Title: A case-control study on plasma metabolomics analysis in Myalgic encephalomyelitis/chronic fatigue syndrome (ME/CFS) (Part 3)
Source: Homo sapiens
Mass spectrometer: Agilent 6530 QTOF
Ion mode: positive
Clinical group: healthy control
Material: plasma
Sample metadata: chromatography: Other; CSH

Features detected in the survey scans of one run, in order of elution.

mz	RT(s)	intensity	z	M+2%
653.654	422	2.7e3	-	-
352.108	422	2.7e3	-	-
134.098	422	2.3e3	-	-
254.243	423	2.9e3	-	-
250.988	423	2.9e3	-	-
480.396	423	2.8e3	-	-
454.232	423	2.5e3	-	-
196.864	423	2.3e3	-	-
228.106	424	4.0e3	-	-
151.095	424	3.0e3	-	-
200.073	424	2.8e3	-	-
535.916	424	2.6e3	-	-
535.911	425	3.8e3	-	-
664.594	425	3.2e3	-	-
646.612	425	8.0e3	1	-
881.617	425	2.7e3	-	-
622.608	425	2.4e3	-	-
628.586	426	4.2e3	-	-
136.064	426	2.6e3	-	-
902.699	426	2.4e3	1	-
778.595	426	2.4e3	-	-
865.654	427	5.6e3	-	-
924.018	427	2.7e3	-	-
881.627	427	2.5e3	-	-
907.640	427	2.5e3	-	-
664.463	427	2.5e3	-	-
620.597	427	7.9e3	1	-
668.609	427	2.6e3	-	-
411.181	427	2.4e3	-	-
255.235	428	8.1e3	-	-
206.088	428	3.4e3	-	-
548.924	428	2.5e3	-	-
206.092	428	3.4e3	-	-
823.667	429	6.5e3	1	-
926.548	429	6.0e3	1	83
300.289	429	4.9e3	-	-
275.275	429	4.5e3	-	-
258.098	429	3.5e3	-	-
464.380	429	2.8e3	-	-
876.683	429	2.6e3	-	-
566.942	429	3.4e3	-	-
866.660	429	3.3e3	-	-
381.284	429	3.0e3	-	-
230.139	429	3.0e3	-	-
352.250	429	2.8e3	-	-
350.251	429	2.5e3	-	-
236.166	430	6.1e3	-	-
200.074	430	3.3e3	-	-
166.099	430	2.9e3	-	-
272.257	430	2.7e3	-	-
125.104	431	1.0e4	-	-
300.285	431	4.5e3	-	-
242.120	431	3.5e3	-	-
551.930	431	2.8e3	-	-
238.210	432	3.9e3	-	-
250.989	432	2.3e3	-	-
151.098	432	3.2e3	-	-
664.456	432	2.7e3	-	-
413.267	433	3.6e3	-	-
138.906	433	3.3e3	-	-
252.226	433	2.3e3	-	-
681.704	434	4.4e3	-	-
140.903	434	2.4e3	-	-
593.594	435	6.1e3	1	-
300.143	435	4.0e3	-	-
390.283	435	2.4e3	-	-
680.700	436	8.3e3	-	-
694.716	436	4.5e3	1	-
551.925	436	3.2e3	-	-
748.036	436	2.5e3	-	-
502.821	436	2.4e3	-	-
879.697	437	5.7e3	1	-
778.597	437	2.3e3	-	-
166.101	437	2.6e3	-	-
283.260	437	2.4e3	-	-
255.236	438	6.1e3	-	-
134.099	438	3.0e3	-	-
878.697	438	8.7e3	-	-
464.381	438	3.9e3	-	-
523.878	438	3.6e3	-	-
178.122	438	3.2e3	-	-
852.685	440	4.0e3	1	-
799.681	440	3.4e3	-	-
803.695	440	2.8e3	-	-
778.606	440	2.7e3	-	-
252.225	440	2.6e3	-	-
411.183	440	2.3e3	-	-
426.200	441	7.0e3	-	-
608.596	441	5.8e3	-	-
551.926	441	2.7e3	1	-
275.275	441	3.6e3	-	-
798.681	442	6.3e3	-	-
609.597	442	4.0e3	1	-
464.374	442	2.9e3	-	-
454.232	442	2.6e3	-	-
272.264	442	2.4e3	-	-
820.666	442	2.9e3	-	-
250.986	443	3.4e3	-	-
188.058	443	5.4e3	-	-
242.121	443	3.6e3	-	-
178.118	443	2.6e3	-	-
413.265	444	4.9e3	-	-
520.884	444	3.4e3	-	-
167.154	444	2.6e3	-	-
269.249	444	3.0e3	-	-
206.092	445	2.7e3	-	-
880.680	445	3.9e3	-	-
1000.519	445	3.3e3	1	-
283.262	445	3.1e3	-	-
634.611	446	7.0e3	-	-
943.563	446	3.1e3	1	-
252.227	446	3.1e3	-	-
200.077	446	2.6e3	-	-
832.240	447	9.9e3	1	73
880.676	447	4.5e3	-	-
230.138	447	4.1e3	-	-
895.640	447	3.8e3	-	-
841.714	447	2.5e3	1	-
940.564	447	8.8e3	1	-
837.684	447	7.7e3	1	18
302.145	447	3.5e3	-	-
535.431	447	2.7e3	-	-
695.144	448	5.3e3	-	-
766.651	448	4.7e3	1	-
921.658	448	4.2e3	1	-
206.089	448	3.7e3	-	-
635.616	448	3.3e3	-	-
896.642	448	2.5e3	1	-
942.561	449	6.9e3	-	-
879.673	449	6.5e3	-	-
205.188	449	3.8e3	-	-
828.689	449	2.9e3	1	-
436.331	449	2.8e3	-	-
239.145	449	2.5e3	-	-
258.097	449	4.3e3	-	-
535.910	449	4.0e3	-	-
228.106	449	3.5e3	-	-
664.459	449	3.0e3	-	-
571.408	449	2.9e3	-	-
606.971	450	2.5e3	-	-
214.091	450	2.4e3	-	-
850.700	450	2.3e3	-	-
254.242	451	3.4e3	-	-
684.646	451	7.0e3	1	-
300.146	451	6.0e3	-	-
670.632	451	3.9e3	1	-
125.986	451	2.5e3	-	-
579.532	452	6.5e3	1	-
435.322	452	5.4e3	-	-
135.086	452	4.8e3	-	-
138.126	452	4.3e3	-	-
238.211	452	3.3e3	-	-
267.255	452	6.5e3	-	-
752.565	452	4.2e3	-	-
642.590	452	3.4e3	-	-
368.421	452	3.2e3	-	-
924.016	452	2.8e3	-	-
592.948	452	2.8e3	-	-
767.640	452	2.4e3	-	-
196.864	452	2.3e3	-	-
381.287	452	2.3e3	-	-
175.214	453	2.5e3	-	-
166.105	453	2.3e3	-	-
206.090	453	2.9e3	-	-
656.622	453	2.9e3	-	-
198.861	453	2.8e3	-	-
254.823	453	2.4e3	-	-
302.142	454	2.7e3	-	-
957.534	454	2.7e3	1	-
724.682	455	5.7e3	1	-
667.605	455	3.3e3	1	-
228.109	455	3.3e3	-	-
806.623	455	2.7e3	-	-
606.555	455	2.5e3	-	-
710.665	455	4.7e3	1	-
605.548	455	3.9e3	-	-
792.613	456	3.5e3	1	-
199.173	456	3.4e3	-	-
165.112	456	3.3e3	-	-
136.065	456	3.3e3	-	-
269.250	456	2.7e3	-	-
134.103	456	2.4e3	-	-
645.542	456	2.3e3	-	-
300.287	457	4.1e3	-	-
254.245	457	2.6e3	-	-
480.395	458	3.3e3	-	-
750.730	458	2.5e3	-	-
692.664	459	4.5e3	-	-
200.072	459	2.8e3	-	-
258.104	459	2.5e3	-	-
630.616	459	6.3e3	1	-
829.714	459	6.1e3	1	20
300.149	459	5.1e3	-	-
749.748	459	3.5e3	-	-
454.228	459	2.8e3	-	-
150.028	459	2.5e3	-	-
834.679	460	5.9e3	-	-
735.732	460	4.4e3	1	-
792.603	460	3.4e3	-	-
464.375	460	3.8e3	-	-
